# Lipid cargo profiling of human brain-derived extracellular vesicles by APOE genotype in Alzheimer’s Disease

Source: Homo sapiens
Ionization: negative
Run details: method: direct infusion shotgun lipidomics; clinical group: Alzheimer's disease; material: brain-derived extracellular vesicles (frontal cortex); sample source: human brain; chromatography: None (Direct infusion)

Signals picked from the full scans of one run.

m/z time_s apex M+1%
850.525 2 8.5e4 -
861.597 3 8.7e4 -
882.555 3 8.3e4 -
843.437 3 8.1e4 -
822.684 3 7.2e4 -
828.539 4 8.2e4 -
899.530 6 8.5e4 -
602.176 6 7.2e4 -
870.660 6 8.9e4 -
867.521 6 8.8e4 -
782.568 8 8.6e4 -
874.583 8 8.0e4 -
872.567 9 7.3e4 -
674.269 9 8.3e4 -
786.853 9 8.1e4 -
850.667 11 8.3e4 -
808.057 11 8.2e4 -
845.632 11 7.8e4 -
918.543 12 6.6e4 -
608.321 13 8.5e4 -
912.569 14 8.7e4 -
910.638 14 7.3e4 -
854.936 15 6.2e4 -
914.504 15 6.1e4 -
920.927 16 8.1e4 -
657.505 16 8.0e4 -
588.957 16 7.5e4 -
819.538 16 8.6e4 -
890.602 16 8.3e4 -
886.654 16 8.1e4 -
858.548 16 8.1e4 -
861.597 16 7.6e4 -
622.373 17 7.5e4 -
881.502 17 7.4e4 -
868.605 19 8.5e4 -
878.632 19 8.5e4 -
565.440 19 7.3e4 -
683.503 19 8.6e4 -
828.507 20 8.2e4 -
821.518 21 8.6e4 -
723.981 21 8.1e4 -
808.057 21 6.5e4 -
866.521 22 8.4e4 -
869.556 22 8.3e4 -
736.488 22 7.8e4 -
752.533 22 7.5e4 -
914.541 22 7.4e4 -
770.571 22 7.0e4 -
789.356 22 6.6e4 -
717.942 22 7.1e4 -
826.560 23 8.1e4 -
758.572 25 8.7e4 -
837.625 25 8.5e4 -
625.945 25 7.7e4 -
639.513 25 7.0e4 -
606.379 25 6.2e4 -
794.508 25 8.0e4 -
782.569 25 7.5e4 -
671.595 26 8.4e4 -
756.592 26 7.6e4 -
832.607 26 7.5e4 -
669.580 26 6.8e4 -
975.924 27 7.1e4 -
745.523 29 8.9e4 -
930.536 29 8.5e4 -
594.380 29 8.3e4 -
727.475 29 8.2e4 -
696.374 29 6.7e4 -
740.523 29 7.7e4 -
874.675 30 8.5e4 -
936.940 30 7.6e4 -
682.574 30 7.6e4 -
881.502 30 7.0e4 -
845.631 30 8.9e4 -
742.499 30 8.7e4 -
899.530 30 8.6e4 -
823.533 30 8.4e4 -
687.607 30 7.7e4 -
753.564 31 7.5e4 -
830.554 31 8.8e4 -
660.554 32 8.8e4 -
668.379 32 8.3e4 -
623.529 32 7.9e4 -
813.585 33 8.7e4 -
632.493 33 7.8e4 -
819.539 33 8.8e4 -
854.521 33 8.4e4 -
856.499 33 7.6e4 -
729.527 33 7.5e4 -
872.569 34 7.6e4 -
581.329 34 7.5e4 -
799.567 35 8.6e4 -
803.582 36 8.1e4 -
565.440 36 7.0e4 -
801.566 37 8.8e4 -
675.488 37 6.0e4 -
655.564 37 8.4e4 -
872.640 38 8.6e4 -
660.554 38 7.3e4 -
657.505 38 7.1e4 -
674.368 39 6.7e4 -
960.937 40 7.1e4 -
921.852 41 8.1e4 -
696.374 41 8.0e4 -
878.632 42 8.8e4 -
896.567 42 7.9e4 -
722.513 42 7.8e4 -
845.631 42 7.2e4 -
668.379 42 8.8e4 -
789.355 42 8.2e4 -
854.521 42 8.2e4 -
899.530 42 6.1e4 -
580.363 42 5.8e4 -
594.380 43 8.8e4 -
700.486 43 6.9e4 -
916.521 43 8.8e4 -
779.521 43 8.3e4 -
799.550 43 8.1e4 -
827.523 43 7.0e4 -
780.518 44 8.9e4 -
845.612 44 8.7e4 -
630.552 44 8.5e4 -
850.667 44 8.1e4 -
628.480 44 7.1e4 -
908.927 45 8.3e4 -
669.579 45 8.0e4 -
639.513 45 6.0e4 -
594.342 46 8.8e4 -
698.587 46 8.6e4 -
914.540 46 7.4e4 -
881.501 46 8.7e4 -
973.839 46 6.2e4 -
620.357 47 8.2e4 -
947.515 47 7.7e4 -
591.404 48 8.7e4 -
755.580 48 7.6e4 -
787.736 48 7.4e4 -
782.570 48 6.8e4 -
692.379 48 6.8e4 -
769.573 48 6.7e4 -
868.606 48 8.3e4 -
949.566 48 7.0e4 -
764.538 49 7.7e4 -
632.492 49 7.2e4 -
847.627 49 8.8e4 -
776.437 49 8.8e4 -
736.989 49 8.7e4 -
558.315 49 8.4e4 -
910.940 49 7.2e4 -
731.488 49 7.1e4 -
674.368 49 6.5e4 -
660.554 50 8.8e4 -
794.508 50 7.7e4 -
781.573 50 6.8e4 -
740.012 50 6.2e4 -
835.647 50 7.8e4 -
753.564 51 7.5e4 -
770.506 51 5.8e4 -
730.548 52 8.0e4 -
782.569 52 7.9e4 -
812.509 52 7.8e4 -
789.356 52 7.7e4 -
637.355 52 6.8e4 -
916.522 53 8.1e4 -
918.836 53 7.8e4 -
881.502 53 7.7e4 -
810.946 53 7.0e4 -
949.567 53 5.6e4 -
627.533 53 8.9e4 -
699.479 53 6.2e4 -
930.537 54 7.8e4 -
785.518 54 8.7e4 -
591.404 54 8.6e4 -
799.566 54 7.5e4 -
769.573 54 7.4e4 -
557.321 55 6.1e4 -
606.342 55 5.3e4 -
660.554 55 6.6e4 -
799.550 55 6.4e4 -
699.981 57 7.3e4 -
781.574 59 8.2e4 -
742.334 59 8.0e4 -
837.624 59 7.6e4 -
836.946 59 6.4e4 -
678.400 59 6.2e4 -
822.636 59 8.0e4 -
810.947 59 7.4e4 -
698.587 60 7.8e4 -
674.268 60 8.8e4 -
801.513 60 8.6e4 -
803.582 60 7.3e4 -
973.839 61 7.6e4 -
565.440 61 7.6e4 -
832.609 61 7.3e4 -
914.541 61 6.5e4 -
562.315 61 8.4e4 -
782.568 61 6.9e4 -
877.655 62 8.6e4 -
669.580 62 8.6e4 -
594.379 62 8.4e4 -
